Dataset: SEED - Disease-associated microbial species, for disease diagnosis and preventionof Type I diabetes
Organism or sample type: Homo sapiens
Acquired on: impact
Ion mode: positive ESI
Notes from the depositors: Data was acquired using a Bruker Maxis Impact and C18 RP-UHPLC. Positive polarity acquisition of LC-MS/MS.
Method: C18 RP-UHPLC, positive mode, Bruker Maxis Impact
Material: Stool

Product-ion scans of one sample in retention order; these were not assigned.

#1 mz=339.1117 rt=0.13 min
105.0329 | 12; 163.0733 | 3; 198.9980 | 6;
258.9619 | 14; 269.9155 | 5; 295.9239 | 7;
299.9018 | 5; 308.9085 | 12; 312.9256 | 3;
313.9311 | 3; 337.0288 | 3; 337.1051 | 100

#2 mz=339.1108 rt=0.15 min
105.0326 | 6; 163.0774 | 5; 198.9995 | 3;
215.0227 | 3; 233.9722 | 3; 252.9127 | 3;
258.9640 | 15; 276.9750 | 4; 290.8992 | 5;
308.9078 | 7; 313.9304 | 3; 337.1052 | 100

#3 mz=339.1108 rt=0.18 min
105.0344 | 11; 163.0766 | 8; 215.0228 | 6;
252.9146 | 3; 258.9620 | 11; 272.8885 | 3;
290.8960 | 5; 295.9172 | 3; 308.9070 | 9;
313.9311 | 3; 314.9230 | 4; 337.1048 | 100;
337.2030 | 3; 339.1104 | 4

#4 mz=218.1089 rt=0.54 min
95.0489 | 13; 105.0341 | 71; 129.0219 | 17;
143.0050 | 13; 147.0319 | 21; 156.1389 | 15;
160.9929 | 12; 161.0140 | 13; 165.0468 | 14;
173.0127 | 12; 179.0011 | 42; 179.0214 | 16;
191.0240 | 22; 197.0144 | 84; 198.9976 | 13;
200.1309 | 12; 215.0233 | 100; 218.1078 | 36

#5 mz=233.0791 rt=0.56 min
84.9592 | 54; 98.9747 | 37; 124.9908 | 29;
143.0008 | 37; 145.0188 | 30; 161.0140 | 58;
161.0448 | 37; 165.0425 | 32; 179.0055 | 37;
179.0227 | 50; 198.9310 | 70; 205.0400 | 32;
207.0163 | 30; 215.0232 | 100; 215.0870 | 37;
216.9419 | 68; 219.0596 | 36; 233.0757 | 35

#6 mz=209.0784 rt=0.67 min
77.0398 | 9; 91.0556 | 8; 95.0487 | 15;
105.0340 | 100; 138.9622 | 12; 144.0444 | 13;
145.0188 | 7; 149.0594 | 46; 156.9751 | 18;
162.0550 | 19; 163.0258 | 7; 174.9866 | 88;
175.9845 | 8; 181.0370 | 7; 184.9705 | 32;
187.0276 | 9; 197.0148 | 8; 205.0365 | 7

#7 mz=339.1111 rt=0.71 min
105.0346 | 15; 157.0842 | 31; 163.0755 | 3;
189.0417 | 4; 197.0138 | 3; 201.0440 | 3;
205.0409 | 4; 207.0627 | 4; 209.0795 | 6;
215.0263 | 4; 219.0551 | 6; 231.0508 | 3;
233.9651 | 4; 245.0317 | 5; 257.0349 | 7;
258.9627 | 8; 337.1060 | 100; 339.1103 | 5

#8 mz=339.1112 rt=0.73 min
105.0345 | 12; 157.0846 | 42; 163.0773 | 9;
185.0508 | 4; 187.0244 | 5; 189.0467 | 5;
205.0402 | 7; 207.0610 | 7; 209.0771 | 9;
215.0241 | 4; 219.0547 | 5; 239.0238 | 5;
247.0229 | 4; 257.0416 | 7; 258.0616 | 4;
258.9651 | 6; 337.1064 | 100; 339.1135 | 10

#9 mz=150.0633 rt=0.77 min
77.0395 | 26; 95.0484 | 31; 105.0350 | 100;
106.0488 | 6; 122.0203 | 6; 150.0629 | 5

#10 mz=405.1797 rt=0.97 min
181.0531 | 7; 199.0649 | 38; 200.0680 | 5;
217.0752 | 100; 218.0787 | 8; 227.0601 | 10;
235.0860 | 31; 236.0881 | 4; 245.0702 | 61;
246.0737 | 6; 263.0812 | 33; 264.0830 | 4;
341.1629 | 2

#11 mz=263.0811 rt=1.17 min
84.9593 | 18; 98.9858 | 7; 105.0347 | 8;
116.9844 | 8; 144.9931 | 14; 163.0020 | 15;
173.0486 | 9; 179.0028 | 11; 185.0496 | 6;
197.0138 | 15; 203.0589 | 7; 215.0244 | 13;
217.0789 | 6; 234.9519 | 24; 236.9571 | 10;
244.9386 | 13; 248.9420 | 6; 261.1314 | 100

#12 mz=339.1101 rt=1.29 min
105.0333 | 12; 139.0388 | 12; 163.0776 | 6;
181.0846 | 9; 183.0994 | 12; 195.0580 | 4;
215.0192 | 5; 219.0718 | 4; 229.0391 | 4;
233.0645 | 4; 258.9638 | 13; 295.9217 | 3;
308.9081 | 5; 334.8948 | 3; 337.1062 | 100;
339.1089 | 6

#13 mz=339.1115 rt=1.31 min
105.0343 | 9; 139.0399 | 7; 163.0762 | 10;
181.0827 | 9; 183.0347 | 3; 183.0981 | 5;
201.0815 | 3; 229.0410 | 4; 233.0536 | 3;
258.9622 | 12; 259.9637 | 3; 285.0337 | 4;
308.9080 | 4; 313.9294 | 5; 314.9295 | 4;
337.0559 | 4; 337.1056 | 100; 337.1901 | 4

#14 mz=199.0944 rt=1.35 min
95.0491 | 9; 98.9738 | 7; 105.0349 | 12;
106.9911 | 18; 120.9524 | 8; 121.0673 | 7;
127.0081 | 7; 129.0224 | 10; 138.9646 | 18;
140.9613 | 8; 156.9729 | 49; 158.9716 | 25;
163.0277 | 6; 174.9828 | 100; 175.9811 | 8;
176.9809 | 68; 179.0052 | 9; 194.9923 | 19

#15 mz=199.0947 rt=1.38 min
95.0497 | 8; 105.0357 | 11; 106.9910 | 15;
116.9769 | 8; 125.0039 | 12; 138.9665 | 10;
140.9612 | 7; 156.9753 | 35; 158.9704 | 16;
170.9643 | 9; 173.0079 | 8; 174.9837 | 100;
175.9744 | 11; 176.9811 | 85; 179.0042 | 8;
192.9878 | 9; 194.9926 | 31; 197.0121 | 11

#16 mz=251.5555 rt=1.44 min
98.9747 | 6; 105.0315 | 6; 110.9758 | 7;
128.9869 | 9; 139.0399 | 35; 147.0449 | 8;
157.0202 | 5; 160.9923 | 6; 179.0028 | 11;
197.0147 | 10; 198.9292 | 15; 209.0135 | 9;
215.0236 | 13; 216.9409 | 15; 227.0234 | 13;
234.9524 | 100; 236.9487 | 7; 245.0294 | 9

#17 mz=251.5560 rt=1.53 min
110.9759 | 6; 123.0444 | 13; 128.9875 | 5;
139.0397 | 34; 171.0325 | 5; 184.0048 | 7;
189.0514 | 7; 197.0101 | 6; 198.9330 | 8;
209.0126 | 8; 215.0248 | 11; 216.9442 | 9;
227.0240 | 15; 234.9526 | 100; 235.9493 | 7;
238.0404 | 5; 239.0578 | 9; 245.0364 | 7

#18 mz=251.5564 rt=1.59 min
98.9761 | 7; 105.0330 | 6; 123.0409 | 8;
139.0383 | 34; 162.0579 | 8; 174.9865 | 10;
184.0059 | 7; 191.0677 | 7; 197.0122 | 7;
198.9318 | 19; 200.9463 | 6; 209.0115 | 10;
215.0247 | 9; 216.9407 | 27; 227.0235 | 15;
234.9511 | 100; 235.9518 | 13; 245.0368 | 9

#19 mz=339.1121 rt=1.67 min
105.0331 | 11; 144.9960 | 4; 163.0767 | 8;
169.0506 | 4; 197.0131 | 5; 215.0195 | 4;
223.0945 | 4; 239.0633 | 4; 258.9640 | 15;
261.0320 | 5; 276.9725 | 5; 277.0301 | 5;
282.0276 | 4; 303.0483 | 5; 305.0331 | 5;
308.9162 | 5; 337.1060 | 100; 339.1103 | 4

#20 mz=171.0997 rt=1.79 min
68.9972 | 12; 81.0337 | 5; 96.0197 | 3;
97.0059 | 5; 98.0370 | 4; 108.0192 | 3;
109.0275 | 4; 111.0078 | 100; 112.0105 | 4;
124.0187 | 4; 124.0749 | 3; 126.0313 | 30;
127.0350 | 3; 141.0553 | 41; 142.0560 | 3;
145.0211 | 3; 152.9539 | 6; 169.0499 | 4

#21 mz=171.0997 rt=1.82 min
68.9861 | 4; 68.9969 | 10; 84.9590 | 12;
97.0077 | 4; 98.0366 | 4; 111.0076 | 100;
111.0448 | 6; 112.0096 | 8; 124.0158 | 5;
125.0157 | 4; 126.0310 | 29; 141.0537 | 30;
142.0573 | 5; 152.9531 | 7; 154.0250 | 4;
169.0474 | 4

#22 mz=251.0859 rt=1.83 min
84.9594 | 5; 158.9292 | 4; 173.0127 | 4;
174.9870 | 8; 179.0059 | 4; 184.0056 | 5;
184.9730 | 4; 197.0114 | 4; 198.9310 | 7;
201.0115 | 4; 215.0233 | 7; 216.9439 | 18;
230.9308 | 4; 234.9526 | 100; 235.9535 | 6;
236.9523 | 3; 246.0066 | 4; 248.9432 | 5

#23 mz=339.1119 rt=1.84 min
105.0332 | 13; 163.0724 | 6; 167.0705 | 5;
174.9880 | 4; 198.9974 | 7; 199.0293 | 4;
201.0441 | 4; 215.0583 | 4; 217.0393 | 8;
234.1246 | 4; 258.9615 | 8; 261.0363 | 6;
295.9204 | 4; 305.0372 | 4; 308.9085 | 7;
313.9324 | 5; 337.1049 | 100; 339.1131 | 4

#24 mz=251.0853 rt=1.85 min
105.0344 | 8; 148.9907 | 3; 151.0572 | 3;
174.9837 | 5; 179.0022 | 3; 198.9300 | 8;
199.0288 | 4; 201.0065 | 2; 202.0172 | 3;
215.0217 | 7; 216.9404 | 13; 234.9525 | 100;
235.9522 | 6; 246.0077 | 2

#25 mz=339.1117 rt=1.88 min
105.0346 | 12; 137.0576 | 3; 163.0776 | 11;
169.0499 | 3; 174.9860 | 3; 197.0158 | 3;
217.0402 | 7; 234.9503 | 3; 235.0526 | 9;
241.0429 | 3; 243.0214 | 8; 258.9650 | 9;
261.0295 | 5; 279.0588 | 3; 290.8997 | 3;
305.0284 | 4; 337.1054 | 100; 339.1145 | 7

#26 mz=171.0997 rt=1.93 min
84.9583 | 14; 96.0224 | 5; 97.0075 | 5;
109.0255 | 5; 111.0082 | 100; 122.0168 | 5;
124.0149 | 9; 125.0202 | 5; 126.0308 | 17;
127.0382 | 8; 141.0552 | 22

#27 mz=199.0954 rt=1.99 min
97.0070 | 8; 105.0424 | 8; 106.9925 | 13;
120.9528 | 16; 125.0013 | 16; 138.9631 | 19;
140.9617 | 16; 151.0463 | 10; 152.9530 | 9;
156.9667 | 13; 158.9690 | 20; 174.0007 | 7;
174.9841 | 100; 175.9733 | 14; 176.9807 | 79;
177.9784 | 6; 194.9911 | 42; 197.0099 | 8

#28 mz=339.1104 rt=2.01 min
105.0331 | 10; 137.0594 | 5; 158.9946 | 4;
163.0779 | 6; 167.0683 | 3; 178.9975 | 3;
197.0120 | 5; 215.0246 | 5; 217.0415 | 5;
235.0522 | 4; 258.9622 | 12; 261.0301 | 6;
270.9271 | 3; 276.9741 | 3; 308.9042 | 6;
323.1647 | 4; 337.1061 | 100

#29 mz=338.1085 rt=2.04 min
105.0322 | 15; 153.0477 | 14; 167.0723 | 16;
198.9948 | 20; 215.0203 | 19; 217.0370 | 15;
219.0320 | 12; 234.1205 | 14; 241.0386 | 15;
258.9663 | 33; 275.0476 | 20; 276.9072 | 19;
294.9215 | 46; 299.0493 | 12; 308.9102 | 18;
312.9230 | 18; 314.9316 | 15; 338.1072 | 100

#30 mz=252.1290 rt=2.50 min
98.9775 | 18; 107.0516 | 12; 110.9753 | 9;
146.9964 | 8; 187.0277 | 12; 191.1588 | 8;
197.0144 | 7; 198.9389 | 7; 216.9397 | 19;
219.0204 | 8; 219.1487 | 13; 234.1485 | 11;
234.9523 | 100; 235.9490 | 14; 236.9473 | 7;
237.1586 | 16; 239.0565 | 8; 252.1290 | 59

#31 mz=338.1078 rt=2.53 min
70.0641 | 23; 105.0332 | 19; 167.0695 | 23;
179.0045 | 17; 197.0103 | 28; 217.0725 | 17;
219.0511 | 15; 258.9614 | 41; 261.0667 | 18;
266.0327 | 18; 276.9055 | 20; 279.1395 | 15;
290.8953 | 17; 294.9176 | 48; 296.9160 | 17;
308.9100 | 17; 312.9302 | 54; 338.1079 | 100

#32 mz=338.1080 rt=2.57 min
105.0324 | 19; 112.0895 | 17; 146.0600 | 35;
178.0878 | 20; 181.0479 | 18; 183.0750 | 37;
207.0579 | 18; 215.0250 | 33; 217.0752 | 21;
248.0194 | 18; 258.9660 | 27; 261.0584 | 27;
266.0340 | 52; 276.9067 | 22; 279.0927 | 21;
294.9194 | 54; 312.9256 | 31; 338.1066 | 100

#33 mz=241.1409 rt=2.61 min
98.9741 | 16; 105.0336 | 25; 110.9746 | 11;
116.9868 | 9; 126.0545 | 35; 146.9952 | 17;
151.1234 | 11; 153.0209 | 11; 163.0757 | 11;
171.0334 | 13; 181.0513 | 12; 189.0407 | 11;
197.0499 | 9; 199.0638 | 27; 215.0614 | 14;
217.0759 | 59; 225.0448 | 14; 241.1407 | 100

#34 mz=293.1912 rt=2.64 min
81.0698 | 17; 84.0802 | 10; 99.0438 | 10;
102.0919 | 60; 123.1171 | 31; 128.1072 | 9;
145.0499 | 61; 179.0020 | 8; 191.0825 | 15;
193.1375 | 13; 197.0114 | 11; 202.1066 | 100;
203.1084 | 10; 215.0214 | 18; 217.0732 | 13;
243.0565 | 11; 258.9648 | 20; 291.1260 | 8

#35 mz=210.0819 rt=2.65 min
84.9611 | 14; 95.0488 | 20; 105.0328 | 57;
107.0726 | 8; 138.9658 | 13; 142.9859 | 11;
149.0599 | 26; 151.0625 | 100; 152.0673 | 12;
156.9740 | 24; 158.9873 | 8; 164.0704 | 10;
174.9851 | 85; 176.9815 | 14; 184.9691 | 26;
186.9676 | 9; 198.0556 | 12; 208.1335 | 50

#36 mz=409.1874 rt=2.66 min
181.0533 | 3; 199.0645 | 3; 217.0743 | 9;
233.0762 | 4; 237.1077 | 4; 241.1429 | 4;
243.0561 | 11; 261.0648 | 16; 281.1155 | 3;
285.0598 | 3; 343.1433 | 7; 345.1926 | 3;
347.1664 | 4; 391.1936 | 85; 392.1945 | 14;
393.1960 | 4; 407.1888 | 42; 409.1895 | 100

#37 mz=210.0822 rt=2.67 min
84.9591 | 21; 91.0537 | 9; 105.0342 | 60;
109.0648 | 9; 133.9786 | 12; 138.9630 | 15;
142.9834 | 8; 149.0603 | 37; 151.0614 | 39;
156.9738 | 22; 158.9880 | 11; 174.9840 | 100;
176.9815 | 16; 179.0575 | 7; 184.9702 | 37;
186.9667 | 7; 197.0098 | 8; 208.1333 | 29

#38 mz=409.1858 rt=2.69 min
105.0322 | 2; 109.0292 | 2; 124.0405 | 5;
149.0968 | 2; 165.0925 | 2; 217.0773 | 2;
230.1363 | 2; 233.0779 | 2; 268.0826 | 4;
281.1107 | 2; 345.1912 | 2; 347.1673 | 5;
348.1822 | 2; 370.8800 | 2; 391.1927 | 43;
392.1981 | 8; 407.1881 | 40; 409.1863 | 100

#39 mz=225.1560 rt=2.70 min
95.0613 | 11; 96.0681 | 30; 105.0328 | 5;
109.0743 | 9; 110.0834 | 5; 123.0910 | 6;
135.0947 | 4; 151.1225 | 5; 156.9733 | 5;
174.9842 | 16; 176.9810 | 5; 179.1539 | 38;
180.1565 | 4; 184.9672 | 13; 207.1490 | 100;
208.1507 | 9; 215.0248 | 5; 225.1600 | 38

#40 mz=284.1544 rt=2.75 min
84.9588 | 6; 125.0604 | 5; 144.0667 | 10;
154.0480 | 5; 167.0695 | 5; 172.0593 | 23;
177.1377 | 14; 191.1534 | 6; 215.0581 | 7;
219.1499 | 5; 233.0696 | 14; 237.1566 | 7;
244.9408 | 4; 247.1399 | 13; 265.1410 | 100;
266.1427 | 21; 282.1383 | 5; 284.1546 | 24

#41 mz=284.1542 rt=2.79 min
105.0330 | 7; 107.0504 | 5; 144.0648 | 10;
163.0763 | 6; 167.0708 | 5; 172.0590 | 9;
195.0567 | 5; 197.0497 | 5; 215.0227 | 5;
215.0602 | 16; 217.0762 | 6; 233.0690 | 23;
234.9529 | 6; 247.1309 | 5; 265.1411 | 100;
266.1436 | 20; 282.1404 | 11; 284.1553 | 46

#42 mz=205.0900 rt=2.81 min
84.9591 | 25; 98.9747 | 14; 100.9907 | 33;
113.0357 | 11; 119.0019 | 40; 126.0439 | 25;
137.0115 | 21; 139.0518 | 47; 145.0158 | 41;
148.0573 | 21; 156.9755 | 16; 161.0633 | 43;
163.0275 | 100; 174.9846 | 27; 181.0384 | 47;
183.0769 | 27; 189.0436 | 27; 205.0909 | 11

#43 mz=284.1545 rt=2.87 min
121.0639 | 5; 145.1008 | 4; 151.0393 | 4;
159.0293 | 4; 165.0898 | 4; 205.0184 | 4;
215.0593 | 5; 223.0266 | 10; 229.0030 | 4;
233.0692 | 5; 241.0384 | 13; 247.0107 | 5;
247.1305 | 3; 265.1411 | 100; 265.1912 | 5;
266.1455 | 14; 282.1392 | 8; 284.1558 | 26

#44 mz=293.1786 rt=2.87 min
114.0990 | 9; 187.0064 | 10; 187.0282 | 8;
193.0439 | 11; 205.0173 | 38; 209.0357 | 10;
215.0236 | 12; 215.0602 | 11; 223.0275 | 75;
223.0757 | 8; 224.0338 | 9; 241.0378 | 100;
242.0397 | 11; 255.1000 | 14; 258.9632 | 12;
259.0489 | 15; 273.1604 | 8; 279.1684 | 13

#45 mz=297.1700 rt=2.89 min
123.0896 | 5; 179.1163 | 10; 181.0497 | 8;
193.0447 | 13; 202.1079 | 5; 205.0155 | 5;
215.0241 | 5; 223.0261 | 7; 233.1611 | 5;
237.0311 | 6; 241.0363 | 6; 258.9632 | 8;
261.1605 | 13; 279.1700 | 27; 295.0729 | 7;
295.1170 | 5; 295.1526 | 14; 297.1681 | 100

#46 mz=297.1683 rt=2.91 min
123.0533 | 5; 193.0427 | 7; 197.0102 | 8;
202.1063 | 6; 213.0432 | 5; 215.0231 | 8;
221.0732 | 5; 222.0768 | 6; 223.0273 | 8;
233.1650 | 8; 249.0654 | 7; 258.9613 | 7;
261.1593 | 15; 279.1684 | 19; 280.1713 | 7;
295.0715 | 7; 295.1525 | 13; 297.1674 | 100

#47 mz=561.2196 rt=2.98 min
213.0433 | 10; 231.0534 | 37; 232.0567 | 3;
249.0638 | 67; 250.0673 | 5; 337.1044 | 2;
387.1315 | 100; 388.1349 | 18; 389.1368 | 4;
405.1405 | 5

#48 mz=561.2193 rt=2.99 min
213.0427 | 14; 231.0534 | 48; 232.0569 | 5;
249.0641 | 85; 250.0674 | 8; 267.0746 | 3;
337.1028 | 3; 387.1314 | 100; 388.1346 | 19;
389.1370 | 3; 405.1419 | 5

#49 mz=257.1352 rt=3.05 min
105.0327 | 24; 105.0677 | 9; 165.1363 | 32;
166.1449 | 15; 181.0527 | 20; 185.0477 | 11;
189.0419 | 10; 197.0125 | 28; 197.0465 | 10;
199.0639 | 46; 215.0225 | 19; 215.0588 | 12;
217.0737 | 100; 233.0688 | 16; 234.9513 | 34;
235.0837 | 62; 237.1978 | 12; 257.1336 | 19

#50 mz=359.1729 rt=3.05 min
181.0535 | 5; 199.0638 | 29; 200.0681 | 2;
215.0583 | 4; 217.0742 | 81; 218.0778 | 6;
233.0696 | 8; 235.0845 | 100; 236.0878 | 8;
253.0944 | 3; 359.1721 | 4

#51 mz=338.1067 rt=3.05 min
105.0326 | 27; 139.0523 | 23; 147.0795 | 16;
160.0730 | 17; 199.0607 | 17; 215.0211 | 24;
217.0770 | 49; 219.1447 | 19; 223.0927 | 23;
233.0697 | 15; 235.0829 | 51; 237.1590 | 23;
245.1048 | 20; 263.1168 | 23; 320.1873 | 15;
321.1747 | 20; 336.1852 | 16; 338.1058 | 100

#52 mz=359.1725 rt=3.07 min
105.0329 | 3; 163.0764 | 3; 181.0529 | 7;
199.0636 | 32; 215.0588 | 8; 217.0739 | 90;
218.0772 | 8; 233.0687 | 10; 235.0847 | 100;
236.0874 | 9; 237.0880 | 2; 253.0957 | 3;
359.1722 | 3

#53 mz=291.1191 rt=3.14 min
98.9746 | 7; 105.0334 | 8; 123.0806 | 7;
145.0155 | 7; 160.0591 | 8; 160.9898 | 8;
161.0642 | 9; 163.0263 | 11; 179.0028 | 18;
189.0419 | 10; 197.0119 | 32; 215.0209 | 47;
215.0588 | 8; 233.0691 | 8; 251.0784 | 9;
261.0987 | 7; 277.0928 | 10; 291.1198 | 100

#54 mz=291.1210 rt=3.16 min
123.0423 | 7; 139.0519 | 8; 145.0182 | 11;
161.0663 | 14; 163.0264 | 11; 179.0003 | 16;
181.0435 | 8; 189.0406 | 10; 197.0111 | 34;
207.0589 | 11; 215.0228 | 38; 217.1286 | 8;
225.0786 | 7; 233.0692 | 13; 243.0876 | 11;
261.1017 | 15; 269.1136 | 8; 291.1202 | 100

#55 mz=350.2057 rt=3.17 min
81.0699 | 12; 84.0796 | 7; 99.0432 | 21;
102.0908 | 10; 115.0378 | 11; 123.1163 | 31;
143.0936 | 31; 145.0490 | 49; 151.0369 | 16;
153.0525 | 6; 156.1044 | 7; 159.0637 | 18;
162.0754 | 8; 181.0518 | 6; 202.1061 | 100;
216.1219 | 35; 228.1195 | 6; 261.0992 | 6

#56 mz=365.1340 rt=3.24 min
93.0694 | 10; 105.0341 | 9; 123.0438 | 9;
137.0584 | 10; 151.0805 | 9; 167.0695 | 27;
181.0493 | 19; 215.0530 | 9; 229.0719 | 10;
247.0833 | 16; 251.0830 | 8; 275.0728 | 9;
349.1609 | 11; 349.1963 | 13; 351.1812 | 10;
363.1395 | 14; 363.1776 | 15; 365.1379 | 100

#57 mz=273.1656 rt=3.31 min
105.0326 | 8; 105.0711 | 6; 142.0654 | 5;
151.0699 | 18; 153.0222 | 5; 160.0753 | 7;
174.9822 | 7; 185.0474 | 7; 203.0586 | 7;
215.0167 | 5; 227.0580 | 7; 234.9501 | 28;
245.0668 | 8; 247.0870 | 5; 252.9609 | 9;
259.1230 | 6; 263.0822 | 8; 273.1664 | 100

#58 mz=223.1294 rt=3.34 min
81.0694 | 14; 105.0353 | 8; 107.0840 | 11;
109.1006 | 15; 123.0792 | 9; 127.0053 | 11;
142.0626 | 12; 151.0694 | 15; 159.0330 | 10;
160.0736 | 11; 162.0317 | 16; 174.9850 | 14;
176.9794 | 10; 185.0480 | 13; 197.0080 | 10;
203.0580 | 31; 215.0224 | 8; 223.1295 | 100

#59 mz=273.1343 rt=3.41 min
105.0320 | 13; 133.0590 | 12; 142.0636 | 49;
151.0698 | 100; 160.0744 | 83; 171.0310 | 16;
185.0475 | 20; 189.0415 | 16; 197.0105 | 9;
203.0572 | 26; 215.0218 | 10; 221.0676 | 20;
227.0589 | 19; 229.0741 | 9; 234.9520 | 17;
245.0693 | 43; 247.0850 | 11; 263.0790 | 26

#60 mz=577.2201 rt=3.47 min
211.0943 | 5; 245.0685 | 5; 263.0771 | 14;
264.0818 | 4; 265.1384 | 18; 267.1551 | 9;
291.1187 | 10; 305.1328 | 4; 307.1491 | 13;
308.1535 | 4; 337.1026 | 31; 338.1060 | 7;
365.1320 | 7; 387.1633 | 6; 415.1611 | 10;
416.1626 | 10; 575.2061 | 4; 577.2209 | 100

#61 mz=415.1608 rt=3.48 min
171.0315 | 3; 189.0420 | 5; 209.0475 | 8;
227.0578 | 34; 228.0609 | 3; 245.0680 | 94;
246.0712 | 10; 263.0786 | 100; 264.0818 | 11;
281.0888 | 6; 415.1597 | 7

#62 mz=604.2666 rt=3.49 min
227.0577 | 8; 245.0683 | 28; 246.0714 | 3;
263.0785 | 56; 264.0818 | 5; 281.0892 | 4;
415.1610 | 100; 416.1643 | 20; 417.1658 | 4;
433.1709 | 5

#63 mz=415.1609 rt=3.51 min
171.0317 | 3; 189.0419 | 6; 209.0471 | 7;
227.0576 | 35; 228.0611 | 4; 245.0682 | 100;
246.0715 | 10; 263.0786 | 99; 264.0817 | 11;
265.0807 | 2; 281.0883 | 6; 415.1614 | 7

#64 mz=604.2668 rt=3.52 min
227.0577 | 8; 245.0682 | 28; 246.0712 | 3;
263.0784 | 56; 264.0820 | 5; 281.0889 | 4;
415.1608 | 100; 416.1642 | 19; 417.1653 | 4;
433.1709 | 5

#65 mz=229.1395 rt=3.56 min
93.0704 | 9; 97.0633 | 8; 98.9763 | 10;
105.0321 | 10; 107.0835 | 8; 109.1002 | 7;
116.9866 | 9; 123.0807 | 15; 155.0372 | 9;
167.0583 | 9; 175.0267 | 8; 189.0398 | 11;
199.0631 | 8; 201.0408 | 7; 213.0805 | 7;
215.0603 | 9; 217.0795 | 7; 229.1393 | 100

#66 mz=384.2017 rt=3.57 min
89.0587 | 11; 133.0855 | 6; 144.0765 | 3;
163.0280 | 4; 177.1113 | 5; 181.0439 | 4;
207.0528 | 4; 233.0717 | 4; 249.0996 | 5;
251.0773 | 7; 277.0955 | 5; 321.1207 | 3;
359.6816 | 6; 365.1926 | 3; 381.1909 | 10;
381.6955 | 22; 382.1924 | 11; 384.2020 | 100

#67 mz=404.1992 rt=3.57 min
89.0593 | 17; 105.0301 | 19; 133.0854 | 25;
151.0375 | 18; 163.0751 | 39; 181.0481 | 29;
203.0660 | 16; 231.0930 | 18; 236.1253 | 43;
245.0675 | 28; 247.0841 | 18; 249.1038 | 23;
257.1053 | 28; 269.1058 | 17; 401.1914 | 22;
401.6899 | 16; 402.1920 | 23; 404.1998 | 100

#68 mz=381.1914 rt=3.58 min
89.0585 | 14; 133.0842 | 15; 161.0636 | 7;
177.1108 | 7; 196.0849 | 7; 207.0531 | 17;
218.0966 | 8; 233.0676 | 12; 240.1095 | 11;
251.0787 | 16; 262.1257 | 8; 277.0934 | 17;
321.1223 | 9; 359.1808 | 19; 359.6853 | 7;
379.1754 | 8; 379.2061 | 8; 381.1925 | 100

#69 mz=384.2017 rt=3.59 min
133.0647 | 6; 133.0834 | 11; 163.0272 | 5;
177.1096 | 8; 207.0523 | 8; 231.0910 | 13;
233.0700 | 6; 249.0986 | 14; 251.0778 | 13;
258.1365 | 6; 277.0925 | 7; 365.1435 | 5;
365.1898 | 8; 365.2387 | 8; 381.1927 | 12;
381.6944 | 24; 382.1924 | 19; 384.2021 | 100

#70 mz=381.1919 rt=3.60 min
89.0583 | 13; 161.0627 | 9; 177.1113 | 10;
181.0412 | 14; 196.0825 | 10; 207.0549 | 11;
225.1080 | 10; 233.0666 | 13; 251.0791 | 23;
258.1382 | 10; 267.1161 | 12; 277.0937 | 11;
359.1860 | 15; 363.1721 | 12; 365.1915 | 14;
379.1708 | 36; 379.2044 | 49; 381.1904 | 100

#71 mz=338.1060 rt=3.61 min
136.0740 | 52; 164.0697 | 100; 165.0736 | 17;
182.0804 | 12; 267.1524 | 22; 275.2089 | 11;
294.9174 | 17; 300.1923 | 13; 303.2028 | 28;
312.9298 | 12; 318.2034 | 23; 319.1491 | 10;
321.2144 | 64; 322.2122 | 20; 335.1833 | 10;
336.1830 | 26; 336.2155 | 35; 338.1054 | 28

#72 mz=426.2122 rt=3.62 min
89.0601 | 4; 99.0436 | 4; 133.0863 | 5;
177.1106 | 4; 180.1009 | 17; 207.0537 | 5;
225.1432 | 5; 277.0970 | 4; 305.1557 | 4;
347.1627 | 4; 391.1891 | 4; 393.2035 | 4;
401.1916 | 4; 423.2010 | 21; 423.7030 | 12;
424.2062 | 8; 424.2755 | 4; 426.2125 | 100

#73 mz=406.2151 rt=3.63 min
89.0589 | 6; 133.0841 | 7; 144.0770 | 3;
177.1115 | 3; 181.0438 | 2; 207.0536 | 4;
218.0965 | 3; 225.1446 | 5; 233.0683 | 6;
251.0792 | 6; 277.0932 | 6; 381.1954 | 3;
381.6947 | 3; 391.2038 | 2; 403.2072 | 13;
403.7070 | 18; 404.2065 | 7; 406.2148 | 100

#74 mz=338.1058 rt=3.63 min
136.0753 | 43; 164.0691 | 100; 165.0708 | 10;
182.0824 | 13; 215.0203 | 6; 257.1021 | 7;
267.1551 | 19; 285.0610 | 9; 294.9153 | 6;
303.2032 | 9; 318.2029 | 26; 321.2135 | 34;
322.2043 | 7; 335.1796 | 7; 336.1463 | 13;
336.1819 | 22; 336.2136 | 22; 338.1047 | 22
